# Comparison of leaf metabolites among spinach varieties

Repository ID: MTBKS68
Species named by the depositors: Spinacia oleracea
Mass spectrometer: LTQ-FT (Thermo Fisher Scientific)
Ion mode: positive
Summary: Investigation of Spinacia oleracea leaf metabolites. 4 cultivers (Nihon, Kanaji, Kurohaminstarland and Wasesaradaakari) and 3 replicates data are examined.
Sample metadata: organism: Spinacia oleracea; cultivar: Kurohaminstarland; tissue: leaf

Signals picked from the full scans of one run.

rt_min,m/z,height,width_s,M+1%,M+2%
2.83,304.637,7.9e3,16,-,-
2.83,469.354,5.2e3,12,-,-
2.83,405.469,3.5e3,10,-,-
2.86,305.143,5.1e3,24,-,-
2.92,117.590,5.8e3,52,-,-
2.92,608.268,3.7e3,37,-,-
2.95,405.460,9.6e3,35,-,-
2.95,1361.264,9.5e3,124,-,-
2.95,1080.887,8.9e3,23,-,-
2.98,540.599,7.7e3,156,106,-
2.98,304.636,6.8e3,14,-,-
2.98,269.811,6.0e3,16,-,-
2.98,309.994,3.7e3,32,-,-
3.01,562.337,1.0e4,70,-,-
3.01,405.461,8.4e3,21,-,-
3.01,377.047,7.5e3,10,-,-
3.01,641.271,6.6e3,40,-,-
3.01,609.246,6.1e3,16,-,-
3.06,309.998,3.0e4,48,17,-
3.06,810.450,1.5e4,14,35,-
3.06,811.350,6.3e3,24,-,-
3.06,469.355,6.2e3,12,-,-
3.06,190.017,5.9e3,24,-,-
3.06,236.177,4.8e3,47,-,-
3.06,810.471,4.5e3,19,-,-
3.06,611.215,3.0e3,20,-,-
3.12,188.019,1.2e4,17,-,-
3.12,309.004,7.3e3,32,-,-
3.18,562.838,8.2e3,63,-,-
3.18,844.460,5.2e3,12,-,-
3.18,394.330,4.5e3,16,-,-
3.21,540.956,5.5e3,16,-,-
3.21,811.939,4.3e3,22,-,-
3.21,235.185,2.3e3,22,-,-
3.25,359.750,8.1e3,26,-,-
3.25,394.336,6.4e3,21,-,-
3.25,307.993,2.7e3,19,-,-
3.32,189.018,1.2e4,21,-,-
3.32,554.265,6.5e3,45,-,-
3.32,611.271,3.7e3,26,-,-
